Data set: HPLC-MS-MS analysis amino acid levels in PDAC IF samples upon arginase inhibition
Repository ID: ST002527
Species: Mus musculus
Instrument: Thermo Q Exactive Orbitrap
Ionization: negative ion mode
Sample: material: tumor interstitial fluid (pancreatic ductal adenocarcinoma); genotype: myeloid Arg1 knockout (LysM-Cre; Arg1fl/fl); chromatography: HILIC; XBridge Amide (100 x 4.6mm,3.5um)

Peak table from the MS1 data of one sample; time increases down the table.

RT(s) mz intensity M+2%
713 89.0025 7.2e4 -
713 189.1245 5.1e4 -
715 212.0259 4.2e4 -
715 130.0919 1.8e4 -
715 299.1763 1.7e4 -
716 198.0491 2.2e4 -
716 185.1184 1.4e4 -
718 122.0329 4.2e4 -
718 185.0456 1.6e4 -
719 125.9001 3.9e4 -
721 138.1109 2.1e4 -
721 140.9846 1.4e4 -
721 346.0560 1.3e4 -
722 116.9725 4.7e5 -
722 92.9280 1.5e5 -
722 108.9019 6.3e4 -
722 88.8497 3.1e4 -
724 105.0457 8.6e4 -
724 141.0124 4.3e4 -
724 110.8989 4.0e4 -
724 96.9221 1.6e4 -
725 85.0082 3.4e4 -
725 130.0925 1.6e4 -
725 152.1155 1.6e4 -
725 155.0081 1.4e4 -
725 121.0822 1.4e4 -
727 85.0047 1.8e4 -
727 419.3288 1.4e4 -
727 123.0272 1.3e4 -
728 209.0302 6.2e4 -
728 152.1091 5.4e4 -
728 238.9116 4.6e4 -
728 227.1013 4.3e4 -
728 243.0754 3.6e4 -
728 281.0897 3.5e4 -
728 182.1094 3.4e4 -
728 133.0095 2.7e4 -
728 265.1158 2.3e4 -
728 200.9858 2.2e4 -
728 203.0566 1.9e4 -
728 146.0954 1.7e4 -
728 136.1007 1.5e4 -
728 141.1926 1.5e4 -
728 83.0142 1.5e4 -
728 193.0241 1.4e4 -
728 188.0201 1.4e4 -
728 269.2486 1.3e4 -
728 141.0365 1.3e4 -
730 87.0090 4.0e5 -
730 130.0510 1.2e5 -
730 236.9159 3.6e4 -
730 141.0245 2.3e4 -
730 145.0922 2.1e4 -
730 177.9490 2.0e4 -
730 142.9789 1.9e4 -
730 155.0463 1.8e4 -
731 89.0219 1.6e5 -
731 88.9361 3.5e4 -
731 255.1076 2.2e4 -
731 170.9023 2.1e4 -
731 296.9374 2.1e4 -
731 197.9938 2.0e4 -
731 251.0895 1.6e4 -
731 180.9410 1.5e4 -
733 89.0156 4.3e4 -
733 214.9224 1.7e4 -
733 241.0859 1.7e4 -
733 209.0811 1.3e4 -
734 271.0814 1.5e4 -
734 155.0082 1.4e4 -
736 159.1139 1.0e5 -
736 219.0891 1.9e4 -
736 133.0102 1.8e4 -
736 130.0592 1.6e4 -
736 260.9525 1.6e4 -
736 145.0937 1.3e4 -
737 60.0197 2.6e4 -
737 140.9863 1.9e4 -
739 135.0300 4.0e4 -
739 235.1154 1.6e4 -
740 185.1183 1.6e4 -
742 89.0340 3.4e4 -
745 74.0249 5.2e5 -
745 140.0119 4.2e5 -
748 140.9861 2.0e4 -
748 270.9349 1.8e4 -
748 136.1011 1.4e4 -
749 130.0510 1.2e5 -
753 285.2707 1.6e4 -
753 108.0294 1.3e4 -
754 141.0113 4.9e4 -
756 125.9002 3.9e4 -
757 142.9986 8.1e4 -
757 124.0074 7.7e4 -
757 151.0262 3.6e4 -
757 88.9374 1.8e4 -
757 141.0631 1.8e4 -
759 89.0342 5.3e4 -
759 140.9862 1.7e4 -
760 323.1463 1.4e4 -
765 142.9986 7.2e4 -
765 155.0083 1.7e4 -
765 203.0231 1.6e4 -
766 125.9000 3.7e4 -
766 130.0924 1.7e4 -
768 89.0478 7.3e4 -
768 88.8496 2.4e4 -
768 130.0824 1.3e4 -
769 141.0125 3.9e4 -
769 89.1999 3.3e4 -
769 156.9855 2.4e4 -
769 140.9856 1.4e4 -
769 89.0119 1.4e4 -
771 87.0091 3.8e5 -
772 89.0471 8.4e4 -
772 89.0340 4.3e4 -
778 98.9718 5.1e5 -
778 140.9862 1.8e4 -
778 312.8982 1.7e4 -
778 310.9021 1.5e4 -
778 202.9874 1.3e4 -
780 89.0023 8.4e4 -
780 89.0149 5.2e4 -
780 89.0437 3.6e4 -
780 135.0302 2.7e4 -
782 98.9668 4.0e5 -
782 130.0510 1.4e5 -
782 92.0346 1.0e5 -
782 142.9986 6.4e4 -
782 141.0113 4.6e4 -
782 332.9514 1.7e4 -
783 89.0339 4.6e4 -
783 294.9418 2.3e4 -
783 260.9526 2.2e4 -
783 215.0149 1.5e4 -
783 290.9044 1.4e4 -
783 89.0069 1.4e4 -
786 121.0129 2.0e4 -
786 130.0823 1.6e4 -
786 237.9888 1.5e4 -
788 119.0305 2.5e4 -
788 154.9952 1.8e4 -
788 136.1009 1.4e4 -
789 105.0457 7.4e4 -
791 89.0013 6.8e4 -
791 88.9360 3.7e4 -
791 89.4172 1.9e4 -
792 87.0091 4.3e5 -
792 89.2011 3.1e4 -
792 279.9968 1.5e4 -
792 132.9003 1.3e4 -
794 241.2172 1.4e4 -
795 175.9533 1.4e4 -
797 89.0338 4.5e4 -
797 89.4177 2.8e4 -
797 88.6345 2.6e4 -
798 130.0605 1.8e4 -
798 185.0456 1.3e4 -
800 92.0346 1.3e5 -
800 227.9898 1.5e4 -
800 105.9604 1.3e4 -
801 87.0091 4.5e5 -
803 89.1128 5.0e4 -
803 135.0306 2.8e4 -
803 88.9374 2.3e4 -
803 124.9993 1.3e4 -
805 89.0017 8.5e4 -
805 61.0207 2.7e4 -
805 140.9862 1.9e4 -
805 194.9556 1.3e4 -
806 121.0133 2.0e4 -
808 87.0091 5.5e5 -
808 111.0200 5.0e5 -
808 105.0457 7.0e4 -
808 125.9002 4.6e4 -
808 135.0312 2.6e4 -
809 156.0303 1.6e4 -
811 178.8401 3.9e4 -
811 61.0203 3.6e4 -
812 75.0089 4.0e5 -
812 294.0286 1.5e4 -
814 178.8435 9.8e4 -
814 180.8404 7.1e4 -
814 119.0313 2.1e4 -
814 78.9191 2.0e4 -
814 272.7756 1.8e4 -
814 62.0014 1.5e4 -
815 98.9667 4.3e5 -
815 92.0346 1.4e5 -
815 176.8434 1.3e5 -
815 268.7788 6.0e4 -
815 119.0310 2.8e4 -
815 80.9171 1.7e4 -
815 74.0330 1.6e4 -
815 130.0824 1.5e4 -
815 158.9702 1.4e4 -
817 89.0151 5.9e4 -
817 270.7785 4.9e4 -
817 60.0197 2.6e4 -
817 89.0391 1.7e4 -
